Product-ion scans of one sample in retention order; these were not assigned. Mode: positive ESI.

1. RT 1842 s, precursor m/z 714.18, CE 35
260.15/3;
261.20/4;
328.02/4;
329.13/5;
331.03/5;
332.18/3;
346.08/5;
347.16/3;
353.06/9;
354.06/8;
361.08/94;
362.13/100

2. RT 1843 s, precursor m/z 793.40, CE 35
491.12/10;
567.23/19;
622.25/15;
643.34/34;
705.96/11;
718.89/18;
726.70/19;
728.45/36;
733.37/13;
767.98/14;
773.36/100;
774.60/50;
775.46/17;
781.11/20

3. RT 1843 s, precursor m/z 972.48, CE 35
420.79/3;
439.27/100;
565.51/8;
876.11/18;
894.40/11;
897.29/15;
925.96/13;
951.48/5;
954.22/13

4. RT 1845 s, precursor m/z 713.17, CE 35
260.05/4;
328.11/4;
331.18/4;
346.14/4;
353.03/9;
361.11/100

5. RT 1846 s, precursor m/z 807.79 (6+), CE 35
685.13/11;
741.75/19;
742.40/10;
759.85/93;
767.24/14;
840.54/19;
846.80/19;
868.90/12;
900.09/17;
903.58/30;
919.01/59;
987.64/12;
1012.80/100;
1120.38/24

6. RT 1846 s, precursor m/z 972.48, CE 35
369.06/11;
438.76/57;
439.45/100;
571.03/14;
601.48/12;
640.11/16;
657.72/7;
685.25/38;
707.26/25;
733.00/20;
810.68/8;
811.69/14;
830.09/17;
854.38/35

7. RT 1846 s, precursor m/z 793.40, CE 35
630.75/20;
673.35/21;
680.39/30;
683.83/25;
719.59/23;
744.92/23;
748.86/25;
752.21/37;
759.58/100;
764.31/20;
774.55/31;
778.96/57;
780.45/40;
784.47/20

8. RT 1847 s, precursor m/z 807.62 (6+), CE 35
602.87/8;
685.33/12;
741.90/26;
759.86/77;
767.05/9;
840.73/22;
847.12/15;
869.00/10;
899.88/10;
903.60/20;
918.93/33;
919.67/9;
1012.94/100;
1120.71/19

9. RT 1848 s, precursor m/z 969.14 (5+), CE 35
668.20/9;
686.09/9;
733.22/7;
742.29/12;
790.36/12;
840.48/10;
846.92/16;
951.38/14;
1012.55/25;
1120.47/100;
1123.11/8;
1158.28/27;
1195.59/7;
1286.69/7

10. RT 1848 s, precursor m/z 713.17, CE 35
260.15/4;
328.11/4;
331.06/4;
345.12/4;
346.21/4;
353.07/8;
361.14/100

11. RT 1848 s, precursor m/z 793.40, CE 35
289.31/41;
326.20/47;
553.66/100;
609.34/31;
639.27/62;
651.00/41;
653.33/48;
660.72/31;
680.31/84;
718.57/52;
743.94/50;
761.09/54;
771.94/33;
774.89/88

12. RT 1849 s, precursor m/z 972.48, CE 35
329.40/8;
354.08/6;
393.23/16;
439.06/100;
645.49/23;
647.41/7;
669.42/12;
742.05/9;
792.49/21;
810.72/16;
825.27/16;
867.02/46;
889.75/77;
951.50/11

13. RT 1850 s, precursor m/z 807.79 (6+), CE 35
602.72/7;
628.78/8;
685.49/13;
696.22/7;
741.96/27;
759.81/64;
767.22/12;
840.54/16;
846.94/23;
900.04/11;
903.55/22;
919.03/41;
1012.79/100;
1120.54/25

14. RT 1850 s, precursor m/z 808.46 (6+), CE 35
685.25/13;
733.02/16;
742.00/36;
759.96/93;
840.64/21;
847.06/40;
900.11/34;
903.45/20;
904.28/16;
918.88/32;
919.52/42;
1012.60/57;
1013.27/100;
1120.56/23

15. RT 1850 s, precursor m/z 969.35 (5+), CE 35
620.71/4;
685.38/6;
733.33/12;
742.19/16;
840.69/7;
932.71/4;
1012.73/4;
1050.57/5;
1056.10/3;
1073.53/4;
1120.66/100;
1121.77/13;
1158.47/11;
1282.72/4

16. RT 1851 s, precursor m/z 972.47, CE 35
439.22/54;
600.96/31;
685.91/50;
691.43/70;
696.30/34;
809.47/21;
810.36/28;
811.61/100;
822.82/21;
892.41/16;
894.43/52;
909.02/51;
954.14/47

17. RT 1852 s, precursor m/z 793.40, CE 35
290.18/45;
437.23/48;
481.32/31;
554.70/74;
563.24/39;
577.64/41;
616.64/38;
631.42/43;
663.47/26;
668.53/48;
692.13/36;
747.61/31;
774.48/100;
775.65/43

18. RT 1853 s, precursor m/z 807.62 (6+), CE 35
685.15/10;
733.11/10;
742.09/32;
759.91/74;
767.31/11;
840.82/24;
847.06/23;
899.98/17;
903.73/23;
919.15/38;
987.54/8;
1012.87/100;
1120.38/7;
1121.11/13

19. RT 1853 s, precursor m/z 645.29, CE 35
448.20/5;
490.06/6;
522.18/8;
595.21/5;
613.20/100

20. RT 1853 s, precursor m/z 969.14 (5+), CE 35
441.49/4;
676.94/6;
727.95/5;
733.55/8;
741.92/17;
1013.01/3;
1120.57/100;
1124.96/5;
1158.28/27;
1195.52/10;
1518.73/14;
1684.04/6;
1686.86/4

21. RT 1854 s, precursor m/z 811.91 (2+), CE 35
666.73/13;
680.11/20;
680.89/37;
723.49/12;
728.99/6;
736.22/10;
737.26/100;
737.99/16;
788.80/16;
794.17/8;
1067.44/5;
1164.42/7;
1165.46/11;
1166.47/14

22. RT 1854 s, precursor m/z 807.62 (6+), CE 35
603.29/14;
645.23/33;
679.70/18;
741.78/26;
759.70/100;
790.64/14;
791.43/18;
795.03/20;
840.42/17;
846.80/17;
899.95/32;
919.03/60;
1012.62/42;
1298.72/14

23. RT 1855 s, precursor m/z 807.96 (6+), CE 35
602.77/7;
685.30/12;
741.88/20;
759.80/55;
767.24/12;
788.07/9;
840.63/13;
847.01/26;
900.14/14;
903.34/13;
903.99/8;
918.96/43;
1012.80/100;
1120.48/13

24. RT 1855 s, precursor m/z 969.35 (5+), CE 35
526.20/10;
528.76/7;
619.95/7;
644.48/11;
727.83/11;
728.85/12;
741.93/7;
841.04/34;
905.26/9;
1012.84/23;
1120.55/100;
1195.99/20;
1259.97/19;
1482.83/11

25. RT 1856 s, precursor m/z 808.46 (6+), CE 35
685.29/9;
741.80/19;
742.54/14;
759.97/72;
767.16/11;
840.95/19;
846.90/16;
847.66/12;
900.14/16;
903.68/22;
919.10/37;
919.86/9;
1012.98/100;
1120.66/21

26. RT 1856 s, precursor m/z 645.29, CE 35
448.21/4;
490.12/7;
522.12/8;
595.17/4;
613.16/100

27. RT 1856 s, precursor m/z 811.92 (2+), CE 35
666.77/18;
680.31/47;
681.03/48;
722.78/7;
723.50/17;
728.80/8;
736.82/56;
737.48/100;
788.96/28;
794.10/11;
1067.47/8;
1165.48/15;
1166.51/22;
1223.54/9

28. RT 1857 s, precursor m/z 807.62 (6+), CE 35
685.43/13;
741.94/28;
759.77/83;
767.31/12;
790.45/9;
840.64/24;
846.86/16;
847.48/10;
900.01/14;
903.48/21;
919.05/33;
987.80/8;
1012.80/100;
1120.47/23

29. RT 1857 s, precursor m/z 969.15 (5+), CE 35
605.79/6;
629.25/5;
685.33/7;
719.90/5;
733.00/22;
742.33/13;
930.77/7;
936.62/7;
951.59/11;
1120.34/100;
1121.15/8;
1122.01/6;
1158.36/11;
1195.97/41

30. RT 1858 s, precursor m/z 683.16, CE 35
260.17/3;
298.05/5;
315.10/7;
316.10/5;
331.08/100;
353.02/4

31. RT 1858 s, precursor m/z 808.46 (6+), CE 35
685.50/19;
733.10/11;
742.01/22;
759.97/76;
840.65/28;
847.03/23;
900.05/21;
900.82/8;
903.57/27;
919.16/61;
987.52/9;
1012.84/100;
1013.60/25;
1120.81/20

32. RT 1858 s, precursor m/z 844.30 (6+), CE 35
715.35/12;
741.91/34;
814.38/75;
877.85/12;
895.22/61;
903.49/19;
904.16/11;
910.94/18;
923.53/15;
951.85/12;
972.86/14;
991.81/41;
1085.60/100;
1123.38/12

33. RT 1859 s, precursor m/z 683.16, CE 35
298.07/7;
315.05/8;
316.07/4;
331.10/100;
353.09/4

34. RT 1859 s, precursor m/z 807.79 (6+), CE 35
602.61/12;
685.34/16;
696.39/9;
741.99/30;
759.81/74;
840.73/25;
846.85/20;
847.57/9;
899.97/13;
903.31/11;
903.97/13;
919.04/45;
1012.92/100;
1120.48/22

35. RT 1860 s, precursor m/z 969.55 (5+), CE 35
593.70/4;
685.82/9;
733.41/3;
741.94/13;
840.78/13;
1013.04/18;
1088.25/5;
1120.68/100;
1121.35/20;
1122.56/5;
1161.52/4;
1196.31/11;
1510.86/4;
1519.23/5

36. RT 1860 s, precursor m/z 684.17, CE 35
260.03/4;
261.14/3;
298.05/6;
299.10/6;
315.16/7;
316.14/10;
317.10/4;
331.08/99;
332.08/100;
353.03/4;
354.09/4

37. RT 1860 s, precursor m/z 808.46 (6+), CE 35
602.79/15;
733.25/20;
741.70/26;
742.41/22;
759.94/100;
840.70/36;
842.76/12;
846.92/29;
900.20/22;
903.59/30;
919.29/59;
1012.53/36;
1013.14/85;
1120.67/19

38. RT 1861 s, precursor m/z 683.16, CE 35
260.10/3;
298.10/6;
315.10/7;
316.10/4;
331.13/100;
353.11/4

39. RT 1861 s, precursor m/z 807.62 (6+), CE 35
685.20/17;
741.74/19;
742.46/18;
759.93/100;
767.41/14;
840.76/22;
846.76/14;
847.44/19;
900.48/12;
903.48/30;
919.17/48;
1012.42/30;
1013.08/96;
1120.67/29

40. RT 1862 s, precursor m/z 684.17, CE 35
260.08/5;
261.07/4;
298.09/6;
299.13/7;
315.03/8;
316.12/11;
317.19/5;
331.09/95;
332.08/100;
353.01/5;
354.01/4

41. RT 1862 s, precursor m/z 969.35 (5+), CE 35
514.30/8;
620.32/14;
676.63/14;
724.50/7;
742.79/12;
1065.00/19;
1106.27/13;
1120.46/100;
1121.33/6;
1161.12/10;
1195.72/21;
1198.47/13;
1519.63/9;
1684.85/13

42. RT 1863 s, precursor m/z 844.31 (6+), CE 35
628.67/11;
685.34/30;
715.50/11;
741.99/35;
791.05/12;
814.50/84;
895.33/100;
923.57/21;
987.90/11;
991.92/67;
1072.84/13;
1085.57/84;
1123.31/14;
1123.95/10

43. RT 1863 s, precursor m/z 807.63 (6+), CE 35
602.69/7;
685.37/19;
732.93/7;
741.77/20;
742.54/10;
759.92/60;
840.68/23;
847.07/13;
869.21/9;
900.18/12;
903.60/28;
919.15/44;
1012.90/100;
1120.46/15

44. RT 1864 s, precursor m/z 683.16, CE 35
260.14/3;
298.07/5;
315.13/8;
316.12/4;
331.07/100;
353.04/4

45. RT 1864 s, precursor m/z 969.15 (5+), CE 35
628.88/18;
676.45/6;
741.82/19;
750.54/6;
840.60/6;
841.38/9;
1103.73/7;
1120.30/100;
1121.16/11;
1122.08/11;
1196.03/8;
1257.32/11;
1588.99/10;
1932.25/5

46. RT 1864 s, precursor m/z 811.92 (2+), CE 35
666.26/6;
667.04/11;
680.30/33;
680.97/40;
722.75/5;
723.53/12;
736.63/29;
737.45/100;
788.80/17;
789.57/9;
794.13/7;
1066.44/6;
1165.51/13;
1166.45/16

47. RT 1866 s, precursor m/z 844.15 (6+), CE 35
685.39/25;
733.00/17;
741.94/49;
814.56/100;
877.60/16;
895.03/42;
895.63/51;
903.63/17;
923.61/18;
973.07/14;
991.88/59;
1072.86/14;
1085.34/49;
1085.99/76

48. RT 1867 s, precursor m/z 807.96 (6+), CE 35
685.35/18;
732.99/11;
741.95/30;
759.89/60;
767.06/8;
840.58/21;
846.74/15;
847.56/12;
899.92/11;
903.36/16;
904.05/8;
919.05/33;
1012.76/100;
1120.72/12

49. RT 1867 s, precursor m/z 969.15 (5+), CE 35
676.51/8;
685.23/10;
685.99/5;
742.11/35;
743.00/10;
840.92/9;
1013.08/13;
1115.05/15;
1120.61/65;
1121.24/100;
1122.61/9;
1158.35/12;
1196.14/6;
1519.20/6

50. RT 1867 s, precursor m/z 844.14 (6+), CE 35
685.32/15;
733.05/15;
741.97/47;
814.47/84;
877.67/14;
895.30/100;
903.50/22;
910.74/13;
951.73/16;
972.88/27;
987.66/14;
991.80/66;
1085.67/97;
1193.19/15

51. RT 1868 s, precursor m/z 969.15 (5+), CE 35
634.32/11;
685.12/5;
699.24/16;
733.07/7;
741.73/7;
804.38/9;
854.49/5;
884.66/10;
925.84/23;
1120.27/100;
1121.47/22;
1174.51/23;
1299.01/7;
1606.58/8

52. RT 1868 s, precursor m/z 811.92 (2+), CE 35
666.10/8;
666.93/14;
679.88/8;
680.66/49;
681.36/9;
723.32/12;
728.55/6;
736.62/35;
737.46/100;
789.06/17;
794.45/9;
1066.52/6;
1165.56/12;
1166.58/12

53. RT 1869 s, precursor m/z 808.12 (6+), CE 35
629.08/11;
685.43/17;
741.90/34;
759.97/82;
767.20/13;
840.74/26;
846.98/36;
899.86/11;
903.63/33;
919.15/58;
1012.42/37;
1013.04/100;
1050.51/9;
1120.63/26

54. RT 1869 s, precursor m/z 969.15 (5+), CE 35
607.16/4;
629.31/7;
732.69/4;
733.38/4;
741.93/21;
841.00/5;
1012.27/5;
1013.22/5;
1075.98/4;
1120.68/100;
1121.68/8;
1158.35/3;
1177.10/3;
1197.03/5

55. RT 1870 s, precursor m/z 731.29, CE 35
576.13/11;
608.13/22;
613.19/6;
655.20/6;
681.08/4;
699.11/100

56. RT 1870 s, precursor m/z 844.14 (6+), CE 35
685.25/12;
732.97/15;
741.96/37;
814.53/65;
877.72/17;
895.36/91;
903.30/12;
923.53/9;
951.62/14;
972.85/23;
991.35/11;
992.11/40;
1085.67/100;
1193.33/13

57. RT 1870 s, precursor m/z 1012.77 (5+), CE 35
685.20/27;
724.11/28;
737.43/22;
741.90/65;
894.95/19;
911.15/24;
955.07/32;
1137.95/35;
1192.91/100;
1193.52/97;
1196.35/28;
1198.95/20;
1207.12/40;
1230.69/52

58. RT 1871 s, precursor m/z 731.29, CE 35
576.12/11;
608.12/17;
613.22/5;
655.12/6;
681.23/5;
699.19/100

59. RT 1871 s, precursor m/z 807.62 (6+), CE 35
685.38/16;
741.92/23;
759.88/74;
788.17/8;
838.14/6;
840.82/24;
847.00/20;
869.00/8;
900.12/11;
903.57/21;
919.18/44;
1012.95/100;
1050.62/6;
1120.90/15

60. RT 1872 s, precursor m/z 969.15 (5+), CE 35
667.41/18;
723.99/14;
732.75/29;
741.76/17;
791.18/12;
840.55/67;
937.60/16;
953.81/12;
1120.56/100;
1121.34/14;
1122.22/9;
1196.19/24;
1349.81/17;
1779.55/12

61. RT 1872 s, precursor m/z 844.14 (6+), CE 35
685.29/16;
732.92/14;
741.81/42;
790.62/10;
814.39/68;
877.61/17;
895.27/76;
903.42/18;
910.65/17;
951.58/14;
972.76/19;
991.74/72;
1085.51/100;
1193.06/18

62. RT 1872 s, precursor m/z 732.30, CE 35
576.12/6;
577.22/10;
608.13/12;
609.13/13;
614.20/5;
655.23/3;
656.26/7;
682.28/5;
699.30/64;
700.21/100

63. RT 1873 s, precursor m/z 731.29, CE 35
576.13/9;
608.12/14;
613.22/4;
655.20/5;
681.26/4;
699.18/100

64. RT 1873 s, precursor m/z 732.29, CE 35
576.30/5;
577.15/9;
608.06/4;
609.09/16;
614.24/5;
656.28/5;
682.28/5;
699.54/25;
700.16/100

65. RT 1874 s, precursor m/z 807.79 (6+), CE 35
685.50/11;
696.45/11;
742.01/28;
759.88/76;
767.17/9;
840.51/16;
847.07/24;
900.01/16;
903.35/20;
904.17/11;
919.02/44;
987.57/9;
1012.78/100;
1120.78/16

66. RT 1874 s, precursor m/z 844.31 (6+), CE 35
685.44/21;
733.02/11;
742.14/39;
814.40/63;
877.54/14;
895.12/77;
903.35/11;
910.70/11;
923.27/15;
972.58/14;
991.76/42;
1072.31/11;
1085.52/100;
1193.00/12

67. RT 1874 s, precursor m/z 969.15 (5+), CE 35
685.35/6;
727.89/8;
733.07/8;
741.93/22;
840.51/8;
868.65/8;
1012.57/5;
1120.44/100;
1121.22/21;
1158.43/10;
1160.86/10;
1233.68/11;
1237.86/9;
1469.78/6

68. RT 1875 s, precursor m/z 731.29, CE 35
576.15/10;
608.11/14;
613.19/5;
655.11/5;
681.15/5;
699.16/100

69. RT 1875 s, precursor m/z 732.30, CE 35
299.18/3;
576.16/7;
577.25/9;
608.12/11;
609.13/12;
614.27/4;
655.24/4;
656.20/4;
681.18/4;
682.17/5;
699.14/57;
700.15/100

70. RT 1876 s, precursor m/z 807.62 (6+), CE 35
602.92/7;
685.49/19;
742.00/25;
759.98/66;
767.26/10;
840.77/27;
847.02/23;
899.83/10;
903.75/22;
918.95/30;
919.66/10;
987.56/6;
1012.92/100;
1120.78/18

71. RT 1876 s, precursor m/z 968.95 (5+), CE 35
355.30/13;
596.22/10;
619.72/9;
656.67/13;
685.32/12;
732.81/16;
741.80/36;
742.49/18;
1120.63/100;
1159.08/12;
1196.05/12;
1456.39/14;
1519.76/10;
1683.85/15

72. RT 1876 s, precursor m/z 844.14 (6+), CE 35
685.44/25;
741.70/30;
742.43/29;
791.05/13;
814.49/100;
895.45/89;
903.57/28;
951.80/14;
972.79/23;
991.65/32;
992.29/36;
1085.39/61;
1086.05/75;
1193.55/23

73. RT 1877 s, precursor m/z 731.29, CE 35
576.13/11;
608.13/16;
613.16/5;
655.13/6;
681.24/5;
699.18/100

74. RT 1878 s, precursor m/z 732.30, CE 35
577.20/8;
608.33/5;
609.15/10;
614.25/4;
656.28/3;
682.10/5;
700.09/100

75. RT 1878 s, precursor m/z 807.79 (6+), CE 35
602.79/11;
685.26/12;
696.40/17;
741.80/33;
742.44/12;
759.85/71;
760.78/10;
840.64/24;
847.03/28;
903.44/25;
918.99/52;
1012.32/14;
1012.96/100;
1120.51/24

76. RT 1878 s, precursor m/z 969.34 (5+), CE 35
451.95/4;
629.02/7;
676.04/5;
732.76/9;
742.39/17;
840.39/8;
841.00/5;
846.91/7;
911.57/6;
1050.49/6;
1120.56/100;
1121.63/6;
1233.63/7;
1518.66/6

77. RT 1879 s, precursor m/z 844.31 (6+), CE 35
685.46/19;
696.43/14;
741.98/57;
814.40/75;
877.67/12;
895.31/84;
903.66/17;
910.50/13;
923.57/19;
972.60/23;
991.84/47;
1072.26/22;
1085.62/100;
1123.37/13

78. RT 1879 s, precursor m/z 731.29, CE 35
576.19/10;
608.13/16;
613.20/5;
655.17/6;
681.22/5;
699.17/100

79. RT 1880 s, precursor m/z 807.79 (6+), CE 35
685.41/15;
741.78/14;
742.45/16;
760.05/73;
767.56/9;
840.77/19;
846.82/13;
847.49/12;
899.97/10;
903.62/23;
918.72/11;
919.37/28;
1012.96/100;
1120.54/17

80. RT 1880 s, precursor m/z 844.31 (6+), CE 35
685.32/26;
686.13/18;
741.96/47;
814.49/82;
895.29/100;
910.79/22;
987.25/18;
991.86/49;
1015.64/20;
1072.45/15;
1073.37/14;
1085.38/50;
1086.04/55;
1193.43/21

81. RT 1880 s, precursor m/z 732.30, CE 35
576.39/4;
577.14/7;
608.41/5;
609.15/11;
614.26/4;
655.98/7;
682.11/5;
699.47/9;
700.24/100

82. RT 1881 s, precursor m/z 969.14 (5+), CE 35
677.49/5;
685.88/15;
733.54/11;
741.80/32;
742.52/16;
840.69/5;
925.66/6;
1012.97/7;
1072.56/5;
1120.74/97;
1121.37/100;
1122.32/5;
1158.88/19;
1196.58/5

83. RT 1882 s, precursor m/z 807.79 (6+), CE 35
602.79/12;
685.22/8;
732.88/9;
741.84/19;
759.84/67;
767.54/14;
838.04/12;
840.62/19;
847.08/29;
900.07/11;
903.61/22;
919.06/30;
1012.79/100;
1120.72/15

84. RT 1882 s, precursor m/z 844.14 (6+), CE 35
685.55/21;
733.11/14;
742.08/43;
814.47/77;
877.82/13;
895.43/100;
910.67/14;
923.68/19;
951.74/12;
972.82/13;
987.58/15;
991.88/51;
1085.56/99;
1086.39/15

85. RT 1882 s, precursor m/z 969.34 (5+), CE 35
676.56/25;
685.36/17;
688.17/8;
742.50/15;
841.62/6;
1034.93/8;
1050.34/8;
1088.15/14;
1120.54/100;
1123.19/10;
1143.32/21;
1158.13/12;
1167.00/7;
1518.68/7

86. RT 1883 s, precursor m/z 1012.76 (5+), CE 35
628.69/7;
733.01/6;
741.93/15;
742.79/3;
923.75/4;
1085.81/9;
1123.54/12;
1193.40/100;
1194.04/9;
1194.96/4;
1231.43/7;
1269.49/3

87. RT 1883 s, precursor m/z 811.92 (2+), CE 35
666.20/6;
666.84/11;
680.19/23;
680.90/42;
723.19/12;
728.26/6;
736.65/39;
737.46/100;
788.76/24;
794.10/12;
1066.51/7;
1164.63/6;
1165.54/11;
1166.49/13

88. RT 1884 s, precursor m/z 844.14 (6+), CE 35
685.23/19;
741.89/55;
814.38/76;
815.18/20;
877.70/23;
895.24/80;
903.47/20;
910.99/17;
923.55/19;
951.72/22;
972.75/26;
991.83/65;
1085.16/23;
1085.80/100

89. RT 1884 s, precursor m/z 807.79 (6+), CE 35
685.50/13;
742.00/30;
759.94/76;
767.28/15;
838.00/9;
840.64/22;
846.96/20;
899.88/11;
903.36/14;
903.98/10;
919.12/42;
1012.90/100;
1050.77/10;
1120.71/21

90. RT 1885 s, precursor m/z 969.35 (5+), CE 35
492.26/10;
598.02/31;
685.30/29;
692.24/13;
732.59/11;
741.87/20;
840.72/22;
946.41/13;
1012.81/31;
1120.56/100;
1121.43/17;
1158.15/26;
1384.26/22;
1538.16/18

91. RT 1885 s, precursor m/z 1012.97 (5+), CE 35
584.94/6;
685.86/4;
742.11/13;
867.78/3;
1029.58/5;
1085.70/18;
1086.53/7;
1140.75/7;
1160.73/6;
1193.20/100;
1194.22/6;
1231.21/13;
1330.12/9;
1627.24/10

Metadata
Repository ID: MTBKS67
